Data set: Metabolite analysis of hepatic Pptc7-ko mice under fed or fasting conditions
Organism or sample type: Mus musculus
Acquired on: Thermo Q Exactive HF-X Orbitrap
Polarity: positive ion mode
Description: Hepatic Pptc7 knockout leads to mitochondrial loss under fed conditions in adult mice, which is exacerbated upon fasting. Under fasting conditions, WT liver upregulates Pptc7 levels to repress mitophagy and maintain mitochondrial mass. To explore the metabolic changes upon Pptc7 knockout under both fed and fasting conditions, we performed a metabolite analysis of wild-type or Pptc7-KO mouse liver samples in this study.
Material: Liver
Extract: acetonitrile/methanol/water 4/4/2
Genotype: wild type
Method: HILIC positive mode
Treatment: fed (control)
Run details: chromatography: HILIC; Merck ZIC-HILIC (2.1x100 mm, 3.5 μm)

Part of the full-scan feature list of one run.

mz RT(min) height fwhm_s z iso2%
229.118 11.81 7.3e5 9 - -
176.128 11.81 3.7e5 10 - -
148.097 11.81 3.4e5 9 - -
511.096 11.82 1.1e6 5 1 -
120.048 11.82 6.2e5 6 - -
286.139 11.82 3.6e5 5 - -
110.071 11.83 3.7e6 6 1 2
307.083 11.83 3.0e6 4 2 -
744.081 11.83 2.5e6 4 1 8
170.092 11.83 1.6e6 6 1 -
90.055 11.83 1.2e6 8 - -
484.116 11.83 1.1e6 4 1 8
673.070 11.83 7.9e5 4 1 20
527.070 11.83 6.7e5 3 1 -
360.128 11.83 6.7e5 3 1 -
691.062 11.83 6.5e5 8 1 47
242.115 11.83 4.4e5 3 - -
81.988 11.83 4.3e5 3 - -
568.137 11.83 3.9e5 5 1 -
657.122 11.83 3.5e5 5 1 -
105.043 11.84 1.5e6 5 - -
130.086 11.84 7.0e5 3 - -
707.033 11.84 6.9e5 5 1 64
250.050 11.84 6.7e5 4 1 -
247.128 11.84 6.7e5 3 - -
134.081 11.84 6.3e5 3 - -
241.154 11.84 5.6e5 12 - -
199.999 11.84 4.5e5 6 - -
561.197 11.84 3.3e5 3 - -
189.159 11.84 3.1e5 6 - -
231.170 11.85 8.5e5 5 1 -
689.070 11.86 2.2e6 3 1 -
673.096 11.86 1.1e6 4 1 16
225.207 11.86 9.3e5 12 - -
711.053 11.86 5.5e5 3 1 32
727.026 11.87 9.7e5 3 1 34
158.922 11.89 7.9e5 7 - -
96.928 11.89 7.1e5 3 - -
176.894 11.92 8.4e5 13 - -
311.101 11.92 5.2e5 4 1 -
310.850 11.92 3.3e5 15 - -
80.994 11.93 4.2e5 5 - -
291.129 11.93 3.1e5 5 - -
156.042 11.95 7.3e5 19 - -
152.022 11.95 4.0e5 6 - -
394.042 11.96 2.2e6 4 1 11
200.068 11.96 9.8e5 7 - -
90.055 11.96 8.4e5 163 - -
137.333 11.96 3.3e5 6 - -
136.548 11.96 3.2e5 6 - -
348.784 11.96 3.2e5 11 - -
250.051 11.97 2.0e6 10 1 -
310.828 11.97 8.9e5 11 - -
231.988 11.97 5.5e5 10 - -
492.019 11.97 5.0e5 6 - -
348.027 11.97 4.3e5 10 - -
81.988 11.98 2.7e6 7 - -
214.850 11.98 1.0e6 12 - -
408.805 11.98 7.1e5 9 - -
386.816 11.98 5.4e5 10 - -
582.716 11.98 4.9e5 9 - -
531.823 11.98 4.5e5 8 - -
114.893 11.98 3.9e5 13 - -
180.871 11.98 3.7e5 10 - -
484.739 11.98 3.4e5 10 - -
288.839 11.98 3.2e5 11 - -
139.941 11.99 8.5e5 9 - -
433.845 11.99 6.4e5 8 - -
392.906 11.99 6.3e5 11 - -
166.950 11.99 4.3e5 10 - -
121.016 11.99 4.0e5 13 - -
446.761 11.99 3.9e5 7 - -
582.770 12.00 6.1e5 8 - -
220.901 12.00 5.8e5 9 - -
778.669 12.00 4.0e5 7 - -
799.385 12.00 3.4e5 10 - -
532.824 12.00 3.1e5 7 - -
470.805 12.01 1.2e6 8 - -
680.747 12.01 4.8e5 7 - -
234.681 12.01 4.0e5 2 - -
680.693 12.01 3.8e5 7 1 -
235.149 12.01 3.2e5 2 - -
372.829 12.02 2.7e6 8 1 38
336.889 12.02 2.3e6 8 1 6
238.913 12.02 1.9e6 8 1 -
237.891 12.02 1.9e6 10 - -
724.801 12.02 1.7e6 6 1 64
250.884 12.02 1.4e6 14 - -
335.868 12.02 1.1e6 9 1 36
532.844 12.02 1.1e6 7 - -
630.825 12.02 9.1e5 6 1 -
822.778 12.02 8.5e5 5 1 61
484.793 12.02 8.3e5 9 1 48
318.878 12.02 7.8e5 8 - -
434.867 12.02 7.7e5 7 - -
122.924 12.02 7.3e5 10 - -
294.929 12.02 5.8e5 14 - -
544.760 12.02 5.7e5 10 1 -
486.837 12.02 5.7e5 8 - -
472.803 12.02 5.6e5 8 - -
568.781 12.02 5.5e5 7 - -
778.724 12.02 5.1e5 7 1 65
239.889 12.02 4.7e5 10 - -
192.906 12.02 4.7e5 9 - -
629.800 12.02 4.0e5 7 - -
876.699 12.02 3.6e5 6 - -
446.782 12.02 3.6e5 12 - -
410.803 12.02 3.4e5 6 - -
584.769 12.02 3.0e5 8 - -
290.883 12.03 3.8e6 9 1 27
81.988 12.03 2.7e6 6 1 -
96.928 12.03 1.8e6 13 - -
612.849 12.03 1.5e6 8 1 19
140.936 12.03 1.4e6 9 - -
334.873 12.03 1.1e6 10 - -
708.827 12.03 1.1e6 7 1 -
666.759 12.03 8.0e5 6 - -
530.826 12.03 5.5e5 8 - -
764.735 12.03 5.2e5 5 - -
668.759 12.03 4.8e5 6 - -
806.804 12.03 4.5e5 7 - -
308.849 12.03 4.3e5 8 - -
506.782 12.03 4.1e5 9 - -
642.737 12.03 3.3e5 8 - -
112.896 12.04 1.3e6 13 - -
141.913 12.04 7.1e5 14 - -
138.919 12.04 5.6e5 13 - -
348.806 12.04 4.5e5 12 - -
80.994 12.06 6.5e5 11 - -
710.825 12.06 4.8e5 8 - -
650.785 12.06 4.1e5 8 - -
610.850 12.07 3.5e6 8 1 -
356.855 12.07 1.5e6 7 1 26
692.853 12.07 7.8e5 5 1 57
454.831 12.07 6.7e5 7 - -
320.915 12.07 4.9e5 7 - -
276.907 12.07 4.7e5 6 - -
552.808 12.07 4.5e5 8 - -
302.904 12.07 4.3e5 5 - -
516.870 12.07 4.2e5 6 - -
808.802 12.07 3.3e5 6 - -
566.796 12.07 3.3e5 7 - -
790.829 12.07 3.2e5 4 - -
594.876 12.08 2.3e6 4 1 35
214.084 12.08 1.5e6 4 1 7
319.894 12.08 6.6e5 6 - -
294.855 12.08 3.5e5 8 - -
417.871 12.08 3.2e5 6 - -
634.811 12.09 3.0e5 4 - -
378.069 12.10 4.2e5 3 - -
480.926 12.11 3.8e6 5 1 20
274.909 12.11 2.3e6 6 1 -
578.903 12.11 1.7e6 5 1 27
196.878 12.11 1.6e6 7 - -
122.964 12.11 1.3e6 3 - -
453.167 12.11 1.2e6 26 1 -
176.128 12.11 7.1e5 5 - -
438.858 12.11 6.6e5 5 - -
676.879 12.11 6.0e5 5 - -
660.906 12.11 5.6e5 5 1 36
536.834 12.11 4.2e5 4 - -
370.843 12.11 3.5e5 5 - -
318.899 12.11 3.4e5 5 - -
258.935 12.12 2.1e6 7 - -
562.929 12.12 1.8e6 6 1 24
340.881 12.12 1.7e6 5 - -
158.922 12.12 1.3e6 14 - -
422.884 12.12 7.4e5 5 - -
280.091 12.12 5.7e5 9 - -
520.860 12.12 5.0e5 3 - -
221.917 12.12 4.7e5 7 - -
278.880 12.12 4.6e5 7 - -
342.879 12.12 3.6e5 4 - -
602.864 12.12 3.4e5 4 - -
78.956 12.14 2.2e6 13 - -
161.993 12.14 1.4e6 10 1 8
303.920 12.14 4.4e5 8 - -
123.941 12.15 7.7e5 14 - -
464.952 12.16 3.6e6 8 1 15
204.967 12.16 2.2e6 9 - -
546.955 12.16 2.1e6 8 1 -
324.907 12.16 2.0e6 8 1 14
644.932 12.16 5.7e5 7 1 26
107.967 12.16 5.6e5 3 - -
586.889 12.16 4.6e5 6 - -
504.887 12.16 3.9e5 6 - -
726.934 12.17 3.2e5 7 - -
180.904 12.19 1.6e6 10 - -
612.984 12.19 1.6e6 5 1 8
628.958 12.19 1.1e6 6 1 16
406.910 12.19 9.4e5 8 1 -
287.946 12.19 8.5e5 7 1 -
488.913 12.19 7.3e5 7 - -
262.906 12.19 5.9e5 8 - -
205.943 12.19 5.9e5 9 - -
570.916 12.19 5.6e5 7 1 -
286.951 12.19 3.7e5 7 - -
308.933 12.20 3.4e6 6 1 7
530.981 12.20 3.4e6 6 1 8
242.961 12.20 3.4e6 8 1 8
